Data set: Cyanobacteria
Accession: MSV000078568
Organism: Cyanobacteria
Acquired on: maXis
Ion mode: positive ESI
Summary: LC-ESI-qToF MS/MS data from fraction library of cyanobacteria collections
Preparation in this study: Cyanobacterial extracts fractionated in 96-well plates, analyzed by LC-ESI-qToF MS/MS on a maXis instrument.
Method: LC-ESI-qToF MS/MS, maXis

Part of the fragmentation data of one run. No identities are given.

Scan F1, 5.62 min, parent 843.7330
299.109,"57";
385.144,"63";
395.162,"49";
453.172,"80";
471.181,"62";
539.222,"58";
557.222,"72";
567.233,"53";
653.281,"52";
807.081,"100"

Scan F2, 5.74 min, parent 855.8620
217.158,"27";
277.213,"39";
300.179,"28";
301.235,"29";
307.152,"100";
487.668,"30";
571.329,"62";
671.952,"27";
680.303,"27";
693.312,"29"

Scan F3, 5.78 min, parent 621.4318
129.069,"28";
131.041,"26";
149.021,"100";
150.100,"37";
193.047,"99";
234.130,"27";
285.238,"38";
542.909,"27";
558.675,"28";
619.378,"67"

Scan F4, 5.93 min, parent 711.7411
167.115,"10";
308.202,"9";
499.276,"9";
501.293,"13";
588.287,"9";
598.350,"100";
599.349,"31";
600.346,"14";
611.386,"12";
709.446,"10"

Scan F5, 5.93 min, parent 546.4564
133.095,"54";
179.082,"46";
265.184,"48";
289.062,"49";
302.205,"100";
330.201,"63";
462.224,"50";
470.193,"65";
508.800,"46";
520.814,"46"

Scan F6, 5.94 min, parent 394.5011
141.070,"58";
145.103,"55";
224.145,"65";
290.142,"58";
299.211,"58";
309.171,"100";
317.040,"57";
317.210,"84";
326.055,"64";
363.273,"69"

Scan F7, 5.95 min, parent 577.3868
125.061,"11";
149.023,"100";
150.023,"13";
159.037,"11";
193.048,"42";
295.037,"11";
323.171,"11";
385.092,"27";
411.105,"20";
575.271,"14"

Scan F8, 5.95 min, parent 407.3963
177.001,"20";
273.025,"21";
311.147,"23";
319.148,"22";
347.199,"38";
360.672,"23";
364.081,"37";
364.123,"23";
378.224,"68";
405.264,"100"

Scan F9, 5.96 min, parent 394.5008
167.996,"100";
199.010,"54";
242.023,"61";
273.035,"64";
317.061,"67";
317.155,"58";
317.212,"73";
326.049,"86";
327.071,"53";
392.316,"80"

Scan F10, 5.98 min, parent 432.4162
157.106,"62";
187.073,"100";
226.950,"57";
234.136,"59";
281.998,"56";
300.162,"56";
347.059,"80";
366.226,"60";
371.247,"60";
387.141,"57"

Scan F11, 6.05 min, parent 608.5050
246.183,"17";
280.239,"7";
302.207,"25";
303.208,"10";
330.200,"24";
362.228,"24";
363.230,"8";
390.223,"30";
548.211,"8";
606.237,"100"

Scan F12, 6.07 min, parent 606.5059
247.173,"27";
302.207,"71";
303.211,"74";
330.202,"80";
362.228,"77";
363.235,"42";
390.222,"100";
391.230,"54";
460.241,"23";
586.354,"24"

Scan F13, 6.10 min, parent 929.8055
367.152,"83";
471.178,"100";
481.242,"70";
491.314,"53";
539.214,"56";
567.244,"56";
568.241,"64";
653.277,"54";
739.315,"80";
826.364,"72"

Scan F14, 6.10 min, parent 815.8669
95.085,"59";
160.038,"56";
283.145,"68";
285.094,"63";
439.228,"53";
456.208,"61";
463.243,"86";
656.634,"61";
813.471,"100";
813.879,"56"

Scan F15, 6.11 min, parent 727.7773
169.083,"68";
177.099,"78";
243.130,"81";
287.153,"100";
293.150,"69";
303.141,"66";
343.186,"96";
421.233,"73";
436.251,"81";
448.261,"66"

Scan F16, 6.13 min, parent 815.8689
167.110,"47";
203.110,"46";
228.155,"51";
283.162,"51";
313.275,"49";
417.103,"49";
491.315,"100";
495.190,"47";
562.799,"50";
813.486,"58"

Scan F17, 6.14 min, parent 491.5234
130.084,"12";
208.094,"22";
232.152,"13";
248.123,"100";
249.132,"15";
313.268,"17";
383.155,"18";
415.203,"14";
448.527,"13";
489.283,"18"

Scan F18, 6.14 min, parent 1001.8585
367.136,"56";
385.150,"65";
467.195,"64";
515.316,"78";
639.261,"92";
643.262,"60";
725.303,"100";
729.294,"56";
901.365,"80";
902.360,"55"

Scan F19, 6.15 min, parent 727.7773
192.126,"93";
223.107,"70";
230.119,"70";
313.192,"82";
370.205,"74";
421.236,"95";
683.235,"70";
694.264,"71";
724.444,"99";
725.394,"100"

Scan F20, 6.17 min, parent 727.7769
267.188,"59";
273.141,"100";
313.282,"60";
334.854,"60";
341.172,"69";
356.207,"70";
421.239,"77";
461.767,"64";
724.423,"65";
725.488,"94"

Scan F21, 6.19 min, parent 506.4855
178.952,"84";
180.077,"83";
252.173,"80";
280.220,"88";
318.229,"81";
348.990,"83";
381.201,"94";
389.914,"92";
503.407,"92";
504.291,"100"

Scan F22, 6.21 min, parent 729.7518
159.078,"8";
177.088,"7";
259.125,"7";
273.148,"15";
274.151,"7";
302.151,"23";
382.214,"17";
383.211,"7";
727.402,"9";
727.459,"100"

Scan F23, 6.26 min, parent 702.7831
193.086,"26";
215.136,"27";
239.169,"26";
326.215,"29";
347.223,"40";
373.240,"26";
587.370,"32";
699.419,"100";
700.394,"34";
700.435,"67"

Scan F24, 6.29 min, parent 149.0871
90.026,"75";
91.056,"67";
99.000,"85";
105.068,"96";
105.951,"78";
106.997,"74";
109.068,"64";
121.024,"77";
133.958,"100";
134.075,"73"

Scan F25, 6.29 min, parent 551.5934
109.103,"45";
278.122,"43";
375.134,"52";
430.205,"50";
453.081,"42";
490.252,"58";
531.232,"45";
533.260,"75";
549.253,"49";
549.365,"100"

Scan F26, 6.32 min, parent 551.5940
179.110,"100";
255.185,"74";
263.933,"68";
270.314,"85";
273.161,"88";
401.207,"71";
465.250,"68";
513.153,"71";
533.463,"68";
549.370,"78"

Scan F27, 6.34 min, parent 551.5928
396.708,"33";
450.229,"30";
451.170,"28";
452.220,"29";
453.228,"100";
465.248,"47";
506.228,"33";
508.279,"30";
510.255,"32";
525.240,"26"

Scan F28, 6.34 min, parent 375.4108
168.971,"8";
197.104,"8";
208.009,"9";
283.211,"7";
301.140,"100";
301.185,"11";
319.158,"7";
339.702,"10";
356.211,"7";
373.242,"13"

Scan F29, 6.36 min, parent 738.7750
149.093,"52";
235.128,"54";
301.137,"75";
372.211,"94";
373.211,"45";
389.227,"45";
462.252,"100";
464.245,"42";
555.329,"67";
556.331,"49"

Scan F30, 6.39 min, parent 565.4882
107.087,"48";
186.150,"65";
375.268,"55";
493.227,"72";
521.216,"57";
537.258,"50";
547.232,"100";
550.223,"88";
551.231,"91";
563.244,"83"

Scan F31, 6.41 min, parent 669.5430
553.245,"43";
554.251,"37";
565.245,"21";
567.222,"70";
568.223,"19";
582.246,"100";
583.249,"36";
595.212,"16";
649.417,"16";
667.239,"68"

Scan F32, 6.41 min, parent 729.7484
159.074,"33";
177.087,"35";
192.113,"40";
273.149,"88";
274.152,"82";
287.159,"34";
302.150,"74";
382.211,"100";
727.339,"34";
727.461,"68"

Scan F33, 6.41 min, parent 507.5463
131.079,"68";
141.051,"66";
156.071,"61";
192.102,"100";
229.139,"72";
233.234,"64";
247.147,"61";
365.175,"69";
421.223,"97";
505.311,"72"

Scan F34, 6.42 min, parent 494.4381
105.068,"97";
219.149,"82";
288.921,"82";
289.182,"58";
379.678,"55";
395.191,"55";
465.149,"67";
491.399,"70";
492.263,"100";
492.323,"62"

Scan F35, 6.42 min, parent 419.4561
127.035,"81";
139.012,"94";
169.103,"80";
203.142,"84";
301.113,"84";
320.147,"86";
353.250,"100";
357.903,"86";
366.164,"89";
380.198,"95"

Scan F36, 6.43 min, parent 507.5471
127.034,"83";
164.105,"47";
192.099,"69";
208.207,"50";
317.155,"48";
330.149,"52";
405.090,"51";
421.217,"100";
449.658,"48";
505.327,"55"

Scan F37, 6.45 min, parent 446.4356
99.024,"68";
205.092,"68";
284.179,"72";
285.154,"70";
306.669,"68";
319.143,"68";
387.217,"96";
404.265,"77";
407.227,"69";
444.283,"100"

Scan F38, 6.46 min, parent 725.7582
273.150,"16";
274.159,"38";
347.200,"16";
497.071,"15";
504.258,"17";
583.455,"17";
599.342,"17";
612.361,"100";
613.364,"31";
723.473,"20"

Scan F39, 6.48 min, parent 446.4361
446.108,"1";
446.244,"100";
446.338,"1"

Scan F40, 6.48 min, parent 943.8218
295.112,"80";
309.134,"68";
467.181,"95";
495.220,"65";
567.249,"69";
571.230,"75";
581.257,"71";
667.297,"94";
668.286,"74";
839.369,"100"

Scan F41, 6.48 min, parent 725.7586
232.162,"24";
234.113,"32";
274.149,"24";
298.191,"30";
302.141,"28";
382.214,"23";
598.344,"23";
612.362,"100";
612.479,"24";
613.367,"72"

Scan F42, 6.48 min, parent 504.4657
137.055,"62";
145.102,"56";
161.138,"55";
175.151,"65";
274.148,"62";
314.214,"57";
421.244,"65";
446.230,"100";
501.331,"85";
502.338,"86"

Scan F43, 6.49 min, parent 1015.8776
446.235,"69";
453.173,"65";
567.240,"65";
568.241,"70";
643.250,"61";
654.279,"59";
730.308,"59";
739.316,"100";
743.347,"77";
825.351,"73"

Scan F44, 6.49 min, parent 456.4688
105.070,"27";
108.085,"9";
137.064,"9";
165.051,"23";
198.128,"9";
268.133,"100";
269.134,"27";
286.137,"13";
328.190,"10";
441.320,"12"

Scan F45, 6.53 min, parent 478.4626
106.016,"50";
163.053,"47";
250.123,"55";
268.131,"100";
269.135,"59";
291.123,"47";
313.205,"54";
330.135,"53";
461.280,"46";
463.282,"64"

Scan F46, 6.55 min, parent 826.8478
109.064,"75";
149.092,"75";
159.079,"93";
237.074,"88";
268.074,"80";
269.071,"93";
359.314,"75";
707.442,"83";
808.456,"100";
824.396,"81"

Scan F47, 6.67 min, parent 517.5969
185.095,"81";
224.984,"91";
239.138,"76";
265.964,"79";
270.183,"95";
279.089,"98";
355.721,"93";
374.229,"76";
386.203,"86";
499.362,"100"

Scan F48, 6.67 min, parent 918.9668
271.129,"92";
294.112,"76";
305.923,"100";
442.283,"87";
560.277,"78";
627.185,"78";
685.381,"97";
789.993,"89";
899.499,"90";
900.818,"79"

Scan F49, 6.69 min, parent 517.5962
116.052,"67";
147.119,"100";
179.147,"75";
284.883,"56";
345.094,"58";
346.152,"62";
420.250,"64";
452.272,"68";
479.883,"60";
515.331,"84"

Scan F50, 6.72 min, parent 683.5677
537.255,"15";
551.218,"12";
553.252,"27";
554.242,"15";
555.258,"20";
565.238,"16";
567.228,"21";
568.215,"15";
582.249,"100";
583.251,"24"

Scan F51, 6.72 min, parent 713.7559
99.005,"14";
265.123,"14";
408.196,"14";
415.235,"14";
498.317,"14";
503.316,"34";
600.361,"100";
601.366,"33";
602.360,"19";
711.438,"16"

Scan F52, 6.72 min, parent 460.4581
134.095,"78";
157.099,"86";
185.070,"87";
227.191,"78";
263.112,"100";
318.183,"76";
347.104,"76";
397.126,"86";
423.229,"83";
446.195,"84"

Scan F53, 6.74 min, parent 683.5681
511.234,"15";
539.227,"14";
553.243,"39";
554.248,"46";
555.254,"22";
567.223,"49";
568.223,"27";
582.246,"100";
583.250,"48";
584.253,"22"

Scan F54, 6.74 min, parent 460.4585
187.076,"100";
212.152,"93";
215.154,"100";
248.207,"86";
251.106,"91";
273.117,"93";
320.130,"91";
336.718,"86";
389.981,"89";
451.055,"89"

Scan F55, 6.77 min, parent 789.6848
233.120,"30";
352.052,"48";
377.198,"34";
481.004,"32";
616.303,"32";
676.251,"100";
677.265,"51";
678.253,"78";
679.255,"47";
787.389,"44"

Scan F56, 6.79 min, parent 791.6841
234.107,"10";
351.146,"10";
352.053,"10";
676.255,"50";
677.253,"14";
678.251,"40";
679.259,"15";
691.280,"11";
789.340,"100";
789.478,"12"

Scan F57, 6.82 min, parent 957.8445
381.149,"87";
481.210,"69";
485.198,"63";
553.223,"91";
581.248,"61";
585.258,"80";
595.263,"69";
653.274,"100";
671.294,"79";
681.299,"66"

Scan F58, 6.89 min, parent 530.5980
158.965,"56";
184.068,"54";
213.128,"100";
232.960,"59";
303.145,"56";
306.136,"55";
423.208,"55";
509.220,"55";
518.756,"55";
527.379,"60"

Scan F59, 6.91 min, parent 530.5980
166.077,"86";
196.048,"95";
226.957,"95";
266.148,"98";
291.238,"90";
300.186,"94";
304.150,"86";
462.717,"89";
481.246,"87";
527.286,"100"

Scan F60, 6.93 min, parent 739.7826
288.154,"25";
328.177,"17";
347.191,"21";
370.210,"40";
379.234,"19";
421.233,"18";
612.365,"25";
626.377,"100";
627.377,"35";
737.468,"21"

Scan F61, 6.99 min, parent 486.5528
150.137,"79";
217.173,"84";
218.883,"90";
230.004,"90";
234.103,"88";
263.144,"88";
305.057,"91";
337.072,"81";
357.192,"100";
379.169,"84"

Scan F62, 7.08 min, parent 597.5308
421.238,"20";
477.268,"32";
494.262,"27";
503.243,"100";
504.247,"45";
521.254,"36";
538.252,"28";
553.282,"51";
579.263,"19";
595.387,"21"

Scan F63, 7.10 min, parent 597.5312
465.230,"18";
466.231,"13";
491.210,"20";
493.253,"23";
503.245,"100";
504.246,"29";
521.252,"33";
553.280,"28";
554.280,"16";
565.248,"23"

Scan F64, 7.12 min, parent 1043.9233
382.163,"77";
423.208,"88";
471.186,"80";
481.195,"78";
485.217,"88";
571.239,"84";
681.315,"89";
743.303,"92";
767.344,"100";
939.423,"100"

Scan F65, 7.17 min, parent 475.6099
121.100,"61";
186.126,"100";
198.128,"85";
215.151,"62";
256.916,"62";
363.237,"61";
366.932,"62";
392.178,"61";
410.164,"61";
473.349,"80"

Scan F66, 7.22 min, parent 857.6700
147.046,"22";
237.090,"22";
639.166,"34";
701.218,"33";
719.220,"23";
741.214,"20";
759.222,"28";
839.283,"100";
840.292,"49";
841.292,"32"

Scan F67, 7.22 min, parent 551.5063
188.070,"51";
331.099,"32";
461.230,"36";
473.232,"40";
474.236,"35";
474.267,"34";
505.256,"41";
523.259,"75";
533.256,"100";
534.262,"33"

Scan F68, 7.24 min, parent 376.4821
115.958,"68";
117.070,"100";
149.092,"72";
162.083,"72";
277.130,"69";
305.090,"81";
317.135,"69";
357.238,"82";
374.227,"100";
374.251,"75"

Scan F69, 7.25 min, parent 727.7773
152.074,"33";
191.147,"29";
312.254,"28";
376.312,"28";
441.294,"38";
502.134,"28";
542.593,"27";
597.459,"30";
614.378,"100";
617.393,"29"

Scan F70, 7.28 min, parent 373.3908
119.086,"42";
131.055,"48";
253.181,"100";
271.191,"45";
327.214,"72";
330.314,"46";
338.179,"43";
371.172,"64";
371.216,"47";
371.277,"55"

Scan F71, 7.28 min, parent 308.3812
109.101,"73";
111.113,"62";
147.070,"100";
151.089,"60";
173.115,"63";
175.116,"70";
289.274,"62";
290.271,"62";
292.162,"65";
306.171,"79"

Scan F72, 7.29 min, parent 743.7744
273.146,"31";
339.192,"9";
355.191,"8";
365.205,"12";
370.209,"15";
381.202,"47";
382.208,"12";
396.227,"100";
397.228,"32";
398.233,"9"

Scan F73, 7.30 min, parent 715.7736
267.200,"8";
365.196,"14";
373.243,"8";
425.214,"100";
426.218,"48";
427.220,"12";
602.377,"43";
603.377,"8";
615.402,"8";
713.404,"8"

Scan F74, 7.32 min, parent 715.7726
281.138,"10";
365.195,"19";
366.196,"9";
425.213,"100";
425.299,"11";
426.217,"14";
462.198,"8";
602.380,"53";
603.381,"19";
712.440,"10"

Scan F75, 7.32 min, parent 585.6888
235.135,"70";
320.187,"77";
355.210,"76";
360.204,"74";
391.184,"86";
449.272,"78";
450.294,"74";
522.373,"85";
549.303,"73";
582.307,"100"

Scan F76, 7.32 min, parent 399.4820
129.019,"40";
157.013,"61";
185.081,"30";
203.064,"24";
213.077,"55";
217.035,"74";
259.152,"100";
271.115,"32";
286.308,"29";
329.158,"29"

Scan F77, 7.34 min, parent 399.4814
139.002,"57";
204.144,"57";
211.149,"48";
217.037,"100";
221.058,"50";
259.149,"64";
273.097,"64";
325.219,"56";
382.177,"51";
397.213,"52"

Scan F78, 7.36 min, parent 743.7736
273.146,"17";
291.158,"5";
355.190,"5";
365.205,"10";
370.211,"5";
381.202,"31";
382.209,"13";
396.226,"100";
397.229,"27";
398.232,"5"

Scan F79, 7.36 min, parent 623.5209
501.224,"100";
506.225,"48";
531.205,"61";
545.222,"51";
547.234,"65";
548.231,"85";
549.220,"57";
563.230,"78";
564.227,"58";
605.245,"59"

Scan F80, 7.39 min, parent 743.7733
259.128,"5";
273.146,"30";
274.148,"13";
365.207,"14";
370.213,"9";
381.203,"49";
382.204,"16";
396.226,"100";
397.230,"27";
398.237,"9"

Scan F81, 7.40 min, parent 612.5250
201.057,"74";
281.100,"59";
299.101,"69";
309.131,"54";
323.153,"59";
349.674,"54";
381.159,"52";
576.245,"89";
609.742,"100";
610.254,"91"

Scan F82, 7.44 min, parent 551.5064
305.164,"43";
461.234,"48";
463.213,"88";
487.243,"47";
493.258,"42";
523.267,"71";
535.231,"43";
546.141,"47";
549.248,"87";
549.343,"100"

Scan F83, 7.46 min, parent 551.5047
249.079,"17";
330.159,"15";
450.240,"20";
461.230,"25";
463.211,"21";
502.384,"23";
523.264,"16";
533.259,"20";
549.246,"100";
549.335,"27"

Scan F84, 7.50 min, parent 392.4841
178.123,"21";
192.132,"21";
217.158,"23";
221.174,"100";
222.183,"41";
236.163,"48";
250.181,"32";
347.319,"36";
374.304,"58";
375.307,"21"

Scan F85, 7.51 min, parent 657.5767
149.094,"100";
158.962,"65";
163.108,"75";
278.125,"64";
539.923,"65";
579.251,"72";
607.268,"91";
639.279,"76";
654.401,"82";
655.404,"88"

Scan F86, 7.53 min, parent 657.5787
149.096,"100";
259.170,"67";
523.235,"98";
551.254,"72";
579.257,"58";
598.268,"97";
625.281,"75";
639.289,"57";
654.339,"62";
655.297,"57"

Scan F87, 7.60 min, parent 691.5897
281.097,"77";
309.133,"57";
368.144,"73";
395.167,"66";
471.175,"61";
567.239,"54";
594.267,"54";
688.279,"100";
688.779,"81";
689.274,"92"

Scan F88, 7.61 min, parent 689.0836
155.069,"74";
189.125,"52";
203.144,"55";
213.072,"52";
223.093,"56";
244.078,"65";
249.087,"100";
278.091,"77";
309.132,"51";
453.172,"55"

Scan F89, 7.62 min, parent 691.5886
223.092,"39";
281.095,"34";
299.107,"38";
309.132,"48";
321.111,"38";
557.214,"35";
655.278,"68";
655.779,"42";
688.280,"100";
688.781,"85"

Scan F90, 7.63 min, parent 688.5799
201.064,"53";
235.075,"41";
287.103,"42";
315.079,"48";
367.131,"63";
395.165,"46";
453.164,"56";
481.207,"48";
655.288,"52";
655.785,"100"

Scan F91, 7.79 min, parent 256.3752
107.092,"73";
123.009,"80";
144.136,"76";
185.124,"100";
185.929,"93";
207.173,"86";
220.185,"71";
231.049,"71";
237.138,"76";
245.081,"75"

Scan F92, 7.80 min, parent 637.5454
225.284,"54";
226.948,"51";
486.214,"69";
499.165,"54";
545.216,"100";
546.230,"52";
558.208,"48";
573.207,"57";
620.260,"84";
634.419,"72"

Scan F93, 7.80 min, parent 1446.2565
226.948,"65";
281.099,"67";
492.910,"78";
567.234,"100";
727.476,"63";
753.323,"59";
815.342,"65";
825.351,"66";
902.348,"72";
953.539,"62"

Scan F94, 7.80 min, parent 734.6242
292.100,"54";
309.132,"98";
385.143,"100";
395.167,"64";
453.167,"54";
481.204,"95";
567.233,"48";
639.773,"78";
731.294,"69";
731.805,"76"

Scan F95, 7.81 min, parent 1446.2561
241.109,"68";
567.232,"69";
653.271,"68";
729.298,"65";
815.313,"64";
901.372,"69";
1068.859,"66";
1083.468,"100";
1169.526,"78";
1436.779,"76"

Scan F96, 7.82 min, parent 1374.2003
226.950,"65";
425.220,"86";
471.156,"66";
631.335,"62";
670.255,"73";
739.310,"100";
753.305,"93";
829.350,"68";
1087.456,"68";
1329.615,"73"

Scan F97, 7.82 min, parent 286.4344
133.996,"66";
147.114,"54";
155.151,"63";
169.016,"58";
201.163,"58";
213.104,"63";
220.933,"71";
248.241,"57";
257.729,"100";
284.133,"54"

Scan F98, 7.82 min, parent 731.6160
281.098,"75";
299.113,"56";
367.139,"56";
385.150,"57";
395.164,"67";
469.150,"56";
471.185,"100";
481.203,"59";
539.205,"56";
729.467,"85"

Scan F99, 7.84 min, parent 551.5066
460.226,"27";
461.231,"28";
462.238,"20";
463.215,"48";
464.213,"19";
523.267,"28";
524.273,"17";
533.255,"100";
534.264,"41";
549.331,"20"

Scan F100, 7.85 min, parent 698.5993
244.081,"36";
373.144,"30";
385.156,"42";
416.660,"29";
424.893,"27";
510.238,"29";
662.284,"53";
662.791,"36";
695.290,"100";
696.288,"35"

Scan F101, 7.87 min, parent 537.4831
409.236,"19";
435.218,"18";
436.216,"24";
437.227,"19";
449.201,"23";
463.209,"18";
509.257,"100";
510.258,"41";
511.259,"21";
535.227,"19"

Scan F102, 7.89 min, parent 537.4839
409.237,"23";
435.210,"32";
436.222,"24";
437.231,"36";
449.201,"31";
481.212,"25";
481.253,"23";
509.251,"100";
510.256,"59";
535.227,"20"

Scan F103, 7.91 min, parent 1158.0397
207.125,"76";
366.188,"87";
500.259,"78";
537.242,"100";
637.360,"79";
676.255,"78";
757.317,"81";
867.419,"76";
923.997,"76";
1054.496,"78"

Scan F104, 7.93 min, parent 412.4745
121.099,"6";
164.154,"6";
171.115,"6";
174.153,"6";
269.187,"7";
376.318,"100";
377.321,"38";
378.328,"8";
393.316,"8";
410.315,"6"

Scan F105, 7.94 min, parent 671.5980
163.106,"68";
551.221,"61";
551.256,"56";
563.259,"76";
579.261,"97";
599.284,"84";
607.247,"100";
625.254,"78";
667.402,"57";
669.417,"84"

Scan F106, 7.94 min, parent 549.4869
391.184,"38";
419.181,"41";
421.237,"49";
433.195,"43";
493.255,"80";
494.266,"59";
521.253,"100";
522.257,"72";
523.250,"37";
547.252,"38"

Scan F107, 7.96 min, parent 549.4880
293.183,"25";
420.231,"24";
421.235,"44";
433.197,"35";
461.191,"26";
493.260,"48";
494.259,"23";
500.100,"23";
521.251,"100";
522.257,"65"

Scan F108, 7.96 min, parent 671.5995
505.218,"66";
552.231,"88";
563.263,"97";
579.256,"100";
580.256,"68";
599.279,"92";
608.249,"98";
611.246,"65";
624.254,"68";
653.292,"67"

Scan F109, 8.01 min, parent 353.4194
105.067,"40";
143.090,"44";
219.142,"52";
263.234,"49";
288.923,"77";
293.198,"44";
302.670,"42";
314.181,"54";
331.295,"69";
335.291,"100"

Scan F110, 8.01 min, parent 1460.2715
153.165,"77";
157.079,"92";
467.192,"80";
555.228,"81";
729.282,"100";
730.778,"77";
740.340,"92";
1002.416,"80";
1184.522,"88";
1356.586,"100"

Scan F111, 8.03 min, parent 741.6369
223.090,"55";
281.097,"64";
367.131,"100";
385.147,"94";
395.173,"54";
396.227,"67";
409.180,"55";
738.301,"60";
738.806,"90";
739.333,"74"

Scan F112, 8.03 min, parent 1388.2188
401.906,"91";
471.178,"100";
650.210,"79";
741.342,"89";
743.289,"85";
822.342,"85";
840.986,"98";
967.672,"96";
1063.734,"81";
1111.510,"83"

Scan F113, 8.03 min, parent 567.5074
275.152,"34";
421.203,"34";
450.237,"34";
476.223,"46";
493.248,"36";
494.264,"41";
521.255,"50";
523.265,"100";
539.263,"68";
549.246,"36"

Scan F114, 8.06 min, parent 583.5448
463.213,"50";
464.217,"28";
495.229,"31";
509.257,"29";
536.238,"100";
537.244,"86";
551.269,"32";
553.278,"28";
555.289,"49";
581.280,"46"

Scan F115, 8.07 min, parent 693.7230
219.095,"68";
223.128,"43";
281.150,"47";
403.193,"45";
453.170,"43";
497.305,"100";
498.315,"94";
629.140,"47";
691.456,"47";
691.802,"43"

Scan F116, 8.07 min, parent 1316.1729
189.123,"80";
245.154,"82";
395.172,"85";
438.478,"100";
553.318,"100";
667.536,"71";
671.279,"72";
683.381,"72";
757.308,"85";
857.372,"75"

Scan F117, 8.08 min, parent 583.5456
436.223,"49";
464.222,"57";
495.236,"39";
509.254,"50";
510.259,"48";
536.241,"87";
537.247,"74";
538.247,"47";
551.270,"100";
552.268,"71"

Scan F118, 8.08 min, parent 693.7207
97.106,"29";
178.104,"23";
278.218,"24";
350.896,"32";
367.343,"23";
437.181,"65";
497.312,"48";
499.309,"22";
570.795,"26";
691.460,"100"
